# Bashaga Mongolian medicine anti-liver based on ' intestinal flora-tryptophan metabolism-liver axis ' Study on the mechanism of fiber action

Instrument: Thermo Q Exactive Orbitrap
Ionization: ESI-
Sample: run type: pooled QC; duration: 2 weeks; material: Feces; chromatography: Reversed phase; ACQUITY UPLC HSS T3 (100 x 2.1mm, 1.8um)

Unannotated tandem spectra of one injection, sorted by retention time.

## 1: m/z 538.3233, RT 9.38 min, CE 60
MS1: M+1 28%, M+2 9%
61.9870: 999
78.9574: 58
121.1195: 42
121.8445: 43
364.2073: 41

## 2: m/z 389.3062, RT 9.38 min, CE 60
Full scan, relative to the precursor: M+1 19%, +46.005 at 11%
50.0520: 623
165.8865: 950
170.9106: 857
184.1993: 951
335.9944: 999

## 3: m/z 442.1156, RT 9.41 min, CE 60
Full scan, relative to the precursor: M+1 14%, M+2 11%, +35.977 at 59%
131.9951: 915
190.2079: 966
263.7382: 999
273.7022: 991
278.9868: 972

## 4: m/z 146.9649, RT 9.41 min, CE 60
61.9869: 999
87.9239: 14

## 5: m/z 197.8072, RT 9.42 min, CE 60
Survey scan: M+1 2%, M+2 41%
61.9869: 892
79.0855: 112
160.8412: 250
162.8386: 999

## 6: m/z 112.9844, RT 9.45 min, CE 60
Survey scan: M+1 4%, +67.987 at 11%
51.5837: 21
64.0012: 23
91.2150: 26
97.9300: 999
108.9042: 25

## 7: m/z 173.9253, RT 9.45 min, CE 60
61.9868: 183
73.0542: 112
99.9246: 999
99.9298: 137
108.0722: 132
116.9273: 172

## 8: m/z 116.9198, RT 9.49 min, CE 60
99.9245: 999
100.9246: 133
101.9229: 15

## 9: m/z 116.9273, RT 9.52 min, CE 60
99.9244: 999
100.9245: 140
101.9229: 20
116.9272: 125

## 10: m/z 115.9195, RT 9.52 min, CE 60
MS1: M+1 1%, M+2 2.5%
97.9301: 12
99.9244: 999
100.9245: 51
115.9194: 133

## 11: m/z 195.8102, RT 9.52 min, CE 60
86.0031: 144
113.0833: 156
160.8410: 999

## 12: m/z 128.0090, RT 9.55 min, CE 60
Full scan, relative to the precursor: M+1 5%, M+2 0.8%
56.9510: 895
59.0224: 843
74.1538: 895
85.3039: 885
124.1797: 999

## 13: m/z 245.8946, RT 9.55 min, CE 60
59.8878: 43
61.9869: 999
89.4573: 49
92.3420: 99
100.9327: 79
118.4195: 52
140.5201: 61

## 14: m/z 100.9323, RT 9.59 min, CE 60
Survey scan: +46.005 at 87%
99.9244: 999
100.9245: 93
100.9322: 67
100.9595: 16

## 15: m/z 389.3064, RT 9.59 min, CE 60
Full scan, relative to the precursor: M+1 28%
51.5782: 195
53.3805: 168
68.4177: 191
85.2676: 242
92.3428: 999
97.6169: 227
123.0248: 230
147.5209: 244
148.2077: 223
182.4996: 224
196.3303: 234
197.5145: 209
236.5721: 238
243.0804: 258

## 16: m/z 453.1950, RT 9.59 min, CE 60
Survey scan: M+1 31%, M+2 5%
71.0125: 122
78.9575: 95
84.9373: 21
99.9244: 999
100.9245: 61
100.9322: 234
101.9322: 11
115.9194: 729
116.9272: 435
117.9271: 21
139.1285: 11
173.8308: 13
222.9702: 11
333.7917: 11

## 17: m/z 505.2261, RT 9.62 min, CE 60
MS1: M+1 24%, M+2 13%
61.9871: 117
71.0953: 94
99.9243: 999
116.9272: 627

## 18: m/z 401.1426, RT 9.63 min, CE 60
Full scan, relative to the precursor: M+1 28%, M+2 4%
99.9244: 999
100.9245: 49
100.9322: 40
115.9194: 142
116.9272: 387
117.9274: 19

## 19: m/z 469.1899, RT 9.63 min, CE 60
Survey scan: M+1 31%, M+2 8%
61.9869: 161
78.9577: 323
99.9244: 999
115.9192: 67
116.9272: 63
152.9938: 30
209.0893: 31
212.7967: 31
326.8232: 27
345.0971: 31

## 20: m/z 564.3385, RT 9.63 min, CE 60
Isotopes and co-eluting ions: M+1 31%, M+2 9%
61.9869: 999
63.9496: 22
69.0600: 18
78.9576: 25
352.3260: 25
548.6969: 25

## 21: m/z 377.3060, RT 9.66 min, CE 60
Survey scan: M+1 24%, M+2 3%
50.7802: 433
51.2147: 449
54.5138: 457
55.2708: 447
62.8201: 556
92.3441: 999
99.9243: 739
100.5275: 558
101.6983: 546
111.3864: 591
175.6140: 607
176.2519: 589
217.2753: 743
350.0318: 667

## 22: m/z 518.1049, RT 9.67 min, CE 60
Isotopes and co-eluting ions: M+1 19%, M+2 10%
55.9306: 200
92.3388: 306
92.3441: 999
111.4244: 226
146.0382: 243

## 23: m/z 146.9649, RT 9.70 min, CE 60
61.9869: 999

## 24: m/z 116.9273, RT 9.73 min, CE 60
99.9244: 999
100.9246: 126
101.9229: 14
116.9272: 119

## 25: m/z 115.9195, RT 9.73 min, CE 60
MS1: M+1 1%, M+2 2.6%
99.9244: 999
100.9245: 57
115.9194: 138

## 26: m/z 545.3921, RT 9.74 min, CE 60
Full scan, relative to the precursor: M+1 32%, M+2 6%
61.9869: 999

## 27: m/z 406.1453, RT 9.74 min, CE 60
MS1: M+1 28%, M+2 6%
53.5054: 74
60.2078: 77
69.3485: 85
92.3420: 390
99.9244: 999
121.2267: 90
129.3937: 92
154.9639: 88
166.3375: 115

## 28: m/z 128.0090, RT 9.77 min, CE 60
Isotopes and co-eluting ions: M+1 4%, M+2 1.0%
54.9256: 683
64.9044: 836
121.1283: 807
125.1409: 999

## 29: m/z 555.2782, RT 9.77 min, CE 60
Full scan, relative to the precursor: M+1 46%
87.8686: 156
99.9242: 259
100.9325: 160
115.9193: 999
118.9864: 139
119.9990: 170
152.9858: 182
173.8116: 159
242.1547: 159
268.9665: 166
521.0975: 207

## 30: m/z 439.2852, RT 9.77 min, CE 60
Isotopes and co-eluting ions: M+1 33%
78.9576: 999
121.0646: 238
149.0599: 730
294.1070: 139
356.8817: 160

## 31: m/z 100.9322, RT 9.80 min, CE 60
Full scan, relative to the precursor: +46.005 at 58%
99.9244: 999
100.9245: 88
100.9322: 61
100.9597: 17

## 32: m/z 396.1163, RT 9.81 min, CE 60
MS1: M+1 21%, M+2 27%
50.5111: 190
73.6415: 192
78.6381: 184
80.4549: 156
83.8884: 187
85.4385: 171
88.1620: 172
91.7531: 166
92.3401: 263
92.3449: 290
99.9243: 999
107.8365: 173
118.8986: 763
377.4962: 253

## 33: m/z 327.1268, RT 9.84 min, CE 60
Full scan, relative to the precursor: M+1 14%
61.9868: 164
99.9242: 808
105.9357: 122
116.9271: 999
148.0513: 131
181.8819: 112
263.2201: 129

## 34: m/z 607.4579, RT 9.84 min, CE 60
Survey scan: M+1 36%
69.9172: 947
70.0046: 858
120.9137: 889
180.1657: 904
257.9513: 999
272.2689: 930

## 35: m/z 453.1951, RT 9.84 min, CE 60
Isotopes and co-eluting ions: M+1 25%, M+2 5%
78.9575: 100
99.9245: 553
100.9250: 65
100.9322: 380
115.9194: 999
116.9272: 65
137.1212: 47
167.1445: 47
202.8222: 47
206.9893: 48

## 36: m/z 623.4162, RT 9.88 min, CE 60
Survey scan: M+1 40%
59.0124: 458
71.0122: 434
75.0073: 549
95.0086: 398
149.0600: 868
163.0756: 999
178.8274: 427
363.7359: 534
513.9413: 534
567.7190: 466

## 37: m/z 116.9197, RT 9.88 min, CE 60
99.9244: 999
100.9245: 144
101.9228: 16

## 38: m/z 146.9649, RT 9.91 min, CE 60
61.9869: 999
87.9239: 24

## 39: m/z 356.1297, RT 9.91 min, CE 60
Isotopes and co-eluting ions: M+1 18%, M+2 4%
58.0728: 38
61.9869: 171
99.9245: 999
137.9765: 37
208.7798: 47

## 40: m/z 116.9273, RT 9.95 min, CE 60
99.9244: 999
100.9245: 139
101.9229: 13
116.9271: 107

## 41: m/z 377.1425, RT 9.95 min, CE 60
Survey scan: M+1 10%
61.9868: 216
99.9243: 999
116.9274: 661
135.0425: 160
357.8844: 178

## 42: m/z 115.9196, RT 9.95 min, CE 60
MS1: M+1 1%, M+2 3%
99.9244: 999
100.9246: 57
115.9195: 159

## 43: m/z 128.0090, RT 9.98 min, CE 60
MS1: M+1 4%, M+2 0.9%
60.3173: 528
60.9572: 607
92.3398: 999
92.3448: 878
107.3879: 633

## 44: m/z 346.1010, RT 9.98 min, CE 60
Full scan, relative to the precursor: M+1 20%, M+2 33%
99.9244: 999
118.8985: 298
143.8613: 194
209.1546: 168
273.8690: 155

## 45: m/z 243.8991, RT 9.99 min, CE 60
57.0707: 29
61.9870: 999
92.3404: 46
98.8555: 33
105.2065: 31
127.5460: 29
142.5312: 30

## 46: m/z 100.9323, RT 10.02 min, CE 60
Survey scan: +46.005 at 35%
99.9244: 999
100.9246: 91
100.9322: 67
100.9596: 17

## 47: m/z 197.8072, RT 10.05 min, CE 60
61.9870: 999
97.9296: 109
99.9241: 154
162.8379: 448
195.0045: 99

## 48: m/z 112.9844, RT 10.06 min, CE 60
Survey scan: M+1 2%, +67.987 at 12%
52.5742: 13
53.3597: 13
56.7771: 14
64.6982: 17
68.9942: 24
71.2492: 16
92.3407: 18
93.4377: 17
97.9299: 999

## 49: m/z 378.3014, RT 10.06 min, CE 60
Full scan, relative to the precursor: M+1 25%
61.9868: 619
63.8874: 381
85.0928: 452
99.9242: 999
116.9274: 469
117.8568: 479
174.9759: 463
190.2387: 548
256.1606: 512
291.2888: 559

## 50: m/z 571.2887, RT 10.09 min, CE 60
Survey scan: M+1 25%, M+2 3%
59.8958: 53
78.9576: 999
116.9269: 55
521.1697: 80

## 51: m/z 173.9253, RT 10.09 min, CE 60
61.9867: 139
99.9246: 999
116.9269: 577
132.8737: 128
171.0718: 94

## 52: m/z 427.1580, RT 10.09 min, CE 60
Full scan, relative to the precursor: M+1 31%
61.9865: 14
72.9911: 15
97.9296: 12
99.9244: 999
100.9249: 52
100.9321: 87
115.8566: 11
115.9194: 349
116.9272: 368
117.9272: 18
196.1873: 12
201.1062: 13
272.0975: 12
350.1273: 13

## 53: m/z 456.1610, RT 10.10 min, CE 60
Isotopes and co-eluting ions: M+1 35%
60.3438: 89
81.1970: 84
92.3439: 161
99.9242: 999
175.3125: 90
183.6103: 96
198.6750: 104
229.1648: 85
230.4606: 91
349.5243: 104

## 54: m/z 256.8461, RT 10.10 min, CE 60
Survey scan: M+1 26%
60.0746: 48
61.9868: 58
74.8933: 51
95.9569: 50
99.9243: 999
116.9273: 694

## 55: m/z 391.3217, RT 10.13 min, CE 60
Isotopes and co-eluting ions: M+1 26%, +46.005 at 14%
61.9950: 799
79.9713: 849
164.8447: 928
203.0721: 866
323.8574: 930
345.7218: 999

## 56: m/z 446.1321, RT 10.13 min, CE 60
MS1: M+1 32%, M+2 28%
91.0636: 254
99.9242: 415
118.8986: 999
133.0566: 232

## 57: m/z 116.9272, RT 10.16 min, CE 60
99.9244: 999
100.9245: 134
101.9227: 13
116.9272: 126

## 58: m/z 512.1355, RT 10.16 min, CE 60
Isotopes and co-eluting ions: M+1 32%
79.9557: 869
96.9586: 999
99.9242: 897
308.3577: 240
390.7727: 301

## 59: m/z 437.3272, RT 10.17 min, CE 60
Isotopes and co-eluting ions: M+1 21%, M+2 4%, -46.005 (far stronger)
68.0959: 679
71.0725: 607
84.9677: 659
89.8598: 591
99.9247: 939
116.9273: 999
263.0869: 668
306.2218: 844
312.1625: 738

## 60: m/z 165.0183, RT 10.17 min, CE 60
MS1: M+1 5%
54.2237: 380
58.4524: 393
61.9868: 999
65.7197: 371
81.7945: 606
89.9242: 932
98.3231: 444
113.3744: 549
113.3821: 493
